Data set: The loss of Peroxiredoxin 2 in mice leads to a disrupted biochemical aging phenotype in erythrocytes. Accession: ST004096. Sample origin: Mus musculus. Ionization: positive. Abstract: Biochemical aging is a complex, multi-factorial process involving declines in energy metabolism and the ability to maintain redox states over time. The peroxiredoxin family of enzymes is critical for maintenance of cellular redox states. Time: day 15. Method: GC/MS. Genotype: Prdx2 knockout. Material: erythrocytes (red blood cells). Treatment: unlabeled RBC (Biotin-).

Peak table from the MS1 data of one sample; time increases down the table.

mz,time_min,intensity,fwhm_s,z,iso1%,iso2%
139.0,3.17,1.3e5,2,-,-,-
156.1,3.18,3.0e5,2,-,-,-
151.1,3.18,2.5e5,2,-,-,-
79.0,3.18,2.4e5,1,-,-,-
63.1,3.18,2.1e5,1,-,-,-
137.0,3.18,2.1e5,1,-,-,-
51.1,3.18,1.8e5,2,-,-,-
139.1,3.18,1.7e5,2,-,-,-
182.2,3.18,1.7e5,1,-,-,-
105.1,3.18,1.5e5,2,-,-,-
119.1,3.18,1.1e5,1,-,-,-
157.0,3.18,1.0e5,1,-,-,-
92.1,3.18,9.5e4,1,-,-,-
96.1,3.18,9.4e4,1,-,-,-
144.2,3.18,9.1e4,2,-,-,-
138.1,3.18,7.8e4,1,-,-,-
104.0,3.18,7.3e4,1,-,-,-
135.4,3.18,7.1e4,2,-,-,-
123.1,3.18,6.6e4,1,-,-,-
118.1,3.18,6.3e4,3,-,-,-
52.1,3.18,2.9e5,1,-,-,-
98.1,3.18,2.0e5,2,-,-,-
150.1,3.18,1.7e5,2,-,-,-
66.8,3.18,1.5e5,2,-,-,-
54.3,3.18,1.5e5,3,-,-,-
65.1,3.18,1.4e5,2,-,-,-
95.0,3.18,1.3e5,2,-,-,-
94.0,3.18,8.6e4,1,-,-,-
124.8,3.18,6.8e4,1,-,-,-
143.8,3.18,6.5e4,1,-,-,-
60.1,3.18,2.0e5,1,-,-,-
88.2,3.19,2.2e5,1,-,-,-
99.5,3.19,1.4e5,1,-,-,-
280.7,3.20,1.1e5,1,-,-,-
131.4,3.20,8.7e4,2,-,-,-
96.2,3.20,7.2e4,1,-,-,-
205.7,3.20,7.9e4,2,-,-,-
151.4,3.20,7.4e4,1,-,-,-
119.3,3.21,8.3e4,1,-,-,-
257.3,3.21,1.0e5,3,-,-,-
170.0,3.22,1.4e5,3,-,-,-
221.2,3.24,7.3e4,1,-,-,-
68.2,3.25,7.1e4,3,-,-,-
283.1,3.25,6.9e4,1,-,-,-
96.0,3.25,1.0e5,3,-,-,-
282.2,3.26,9.6e4,4,-,-,-
97.1,3.26,2.9e5,1,-,-,-
67.1,3.26,6.3e4,5,-,-,-
50.4,3.27,7.5e4,2,-,-,-
150.1,3.28,6.6e4,2,-,-,-
93.1,3.28,1.7e5,1,-,-,-
194.2,3.28,1.1e5,2,-,-,-
94.1,3.28,7.9e4,1,-,-,-
157.7,3.28,6.4e4,2,-,-,-
95.0,3.29,2.2e5,1,-,-,-
117.1,3.29,2.0e5,1,-,-,-
57.1,3.29,1.4e5,2,-,-,-
158.2,3.29,8.0e4,1,-,-,-
280.3,3.29,6.8e4,1,-,-,-
128.1,3.29,6.7e4,1,-,-,-
118.1,3.29,6.3e4,1,-,-,-
115.1,3.29,8.9e4,2,-,-,-
146.3,3.30,1.3e5,4,-,-,-
116.1,3.30,1.3e5,2,-,-,-
103.1,3.30,1.1e5,1,-,-,-
65.7,3.30,9.8e4,2,-,-,-
187.5,3.30,9.2e4,2,-,-,-
54.2,3.30,9.0e4,2,-,-,-
143.2,3.30,8.4e4,2,-,-,-
282.5,3.30,7.1e4,1,-,-,-
63.0,3.30,1.3e5,1,-,-,-
203.2,3.30,7.1e4,2,-,-,-
206.2,3.30,1.8e5,3,-,-,-
196.1,3.30,1.6e5,1,1,25,-
258.2,3.30,7.1e4,1,-,-,-
60.1,3.30,6.5e4,3,-,-,-
208.1,3.31,2.1e5,4,-,-,-
88.2,3.31,1.8e5,2,-,-,-
205.2,3.31,1.3e5,2,-,-,-
101.1,3.31,7.4e4,2,-,-,-
83.8,3.33,7.3e4,2,-,-,-
221.2,3.34,7.3e4,1,-,-,-
142.6,3.35,1.0e5,1,-,-,-
104.1,3.35,8.2e4,1,-,-,-
99.1,3.35,1.3e5,2,-,-,-
79.2,3.36,6.6e4,1,-,-,-
65.2,3.36,6.6e4,2,-,-,-
283.2,3.36,6.6e4,4,-,-,-
202.5,3.37,2.1e5,1,-,-,-
113.2,3.37,1.1e5,1,-,-,-
52.2,3.37,1.6e5,1,-,-,-
133.1,3.37,1.6e5,2,-,-,-
112.7,3.37,1.5e5,1,-,-,-
130.2,3.37,1.5e5,1,-,-,-
132.2,3.37,1.1e5,1,-,-,-
120.2,3.38,2.7e5,2,-,-,-
133.4,3.38,8.2e4,2,-,-,-
199.8,3.38,6.3e4,2,-,-,-
200.2,3.38,1.7e5,2,-,-,-
119.7,3.38,1.6e5,2,-,-,-
51.2,3.38,8.7e4,5,-,-,-
53.2,3.39,9.2e4,2,-,-,-
85.1,3.39,3.1e5,2,-,-,-
98.5,3.39,8.0e4,3,-,-,-
99.1,3.40,1.6e5,3,-,-,-
237.3,3.40,9.2e4,2,-,-,-
141.0,3.40,7.2e4,2,-,-,-
67.4,3.41,3.0e5,1,-,-,-
280.8,3.41,1.6e5,2,-,-,-
84.1,3.41,1.3e5,4,-,-,-
53.1,3.41,1.1e5,2,-,-,-
88.2,3.41,1.0e5,2,-,-,-
98.0,3.41,8.9e4,1,-,-,-
128.2,3.41,8.8e4,2,-,-,-
126.1,3.41,6.6e4,2,-,-,-
104.9,3.41,6.3e4,1,-,-,-
88.0,3.41,1.2e5,2,-,-,-
282.1,3.41,8.5e4,3,-,-,-
89.1,3.41,7.3e4,1,-,-,-
241.1,3.42,1.2e5,1,-,-,-
119.3,3.42,7.3e4,1,-,-,-
267.2,3.43,1.2e5,1,-,-,-
268.1,3.43,7.3e4,1,-,-,-
128.2,3.44,1.5e5,2,-,-,-
114.1,3.44,6.9e4,1,-,-,-
57.1,3.45,1.7e5,1,-,-,-
87.0,3.45,1.4e5,1,-,-,-
157.2,3.45,8.3e4,2,-,-,-
206.0,3.47,7.7e4,3,-,-,-
283.1,3.47,7.5e4,3,-,-,-
242.2,3.47,6.4e4,2,-,-,-
50.6,3.48,7.2e4,4,-,-,-
129.4,3.49,1.8e5,2,-,-,-
169.9,3.49,1.4e5,2,-,-,-
157.8,3.49,8.5e4,2,-,-,-
66.7,3.49,6.6e4,2,-,-,-
171.6,3.49,3.1e5,2,-,-,-
129.1,3.49,1.6e5,2,-,-,-
83.8,3.49,1.4e5,3,-,-,-
119.2,3.49,1.3e5,1,-,-,-
169.1,3.49,1.0e5,1,-,-,-
51.3,3.49,9.5e4,3,-,-,-
96.2,3.49,8.8e4,2,-,-,-
190.2,3.50,2.4e5,1,-,-,-
132.2,3.50,2.3e5,1,-,-,-
158.2,3.50,2.1e5,1,-,-,-
128.8,3.50,1.9e5,1,-,-,-
191.2,3.50,1.8e5,8,-,-,-
103.1,3.50,1.7e5,1,-,-,-
118.1,3.50,1.6e5,2,-,-,-
128.0,3.50,1.0e5,2,-,-,-
97.0,3.50,8.1e4,2,-,-,-
93.0,3.50,8.1e4,2,-,-,-
65.8,3.50,6.5e4,1,-,-,-
237.2,3.50,1.8e5,1,-,-,-
111.2,3.51,1.3e5,2,-,-,-
67.2,3.51,1.0e5,2,-,-,-
53.2,3.52,1.7e5,1,-,-,-
66.1,3.52,1.1e5,1,-,-,-
52.1,3.52,9.9e4,1,-,-,-
95.4,3.53,7.0e4,2,-,-,-
149.1,3.53,1.3e5,3,-,-,-
186.1,3.54,1.3e5,2,-,-,-
169.0,3.54,8.3e4,2,-,-,-
167.7,3.54,7.8e4,1,-,-,-
63.9,3.54,1.2e5,2,-,-,-
168.5,3.54,9.8e4,2,-,-,-
193.3,3.54,9.5e4,3,-,-,-
206.2,3.54,9.2e4,4,-,-,-
187.2,3.54,8.4e4,8,-,-,-
155.1,3.55,2.6e5,2,-,-,-
63.1,3.55,2.1e5,2,-,-,-
111.1,3.55,8.3e4,1,-,-,-
79.0,3.55,9.9e4,2,-,-,-
67.2,3.56,1.4e5,1,-,-,-
126.2,3.56,1.3e5,1,-,-,-
96.2,3.56,1.1e5,1,-,-,-
154.3,3.56,1.0e5,2,-,-,-
81.1,3.56,6.7e4,1,-,-,-
140.0,3.56,2.5e5,2,-,-,-
97.2,3.56,1.9e5,1,-,-,-
129.2,3.56,1.9e5,2,-,-,-
83.2,3.56,1.9e5,1,-,-,-
53.1,3.56,1.7e5,1,-,-,-
139.2,3.56,1.3e5,2,-,-,-
88.1,3.56,1.1e5,2,-,-,-
174.2,3.56,1.1e5,2,-,-,-
82.0,3.56,9.9e4,1,-,-,-
79.4,3.56,8.6e4,1,-,-,-
175.2,3.56,6.7e4,2,-,-,-
119.2,3.56,7.3e4,3,-,-,-
91.0,3.57,8.3e4,2,-,-,-
130.8,3.58,9.9e4,4,-,-,-
120.3,3.58,7.1e4,2,-,-,-
88.0,3.59,8.9e4,1,-,-,-
131.1,3.61,1.0e5,2,-,-,-
280.7,3.61,1.6e5,1,-,-,-
104.8,3.62,1.8e5,2,-,-,-
66.7,3.62,6.6e4,2,-,-,-
120.1,3.63,2.3e5,3,1,13,5
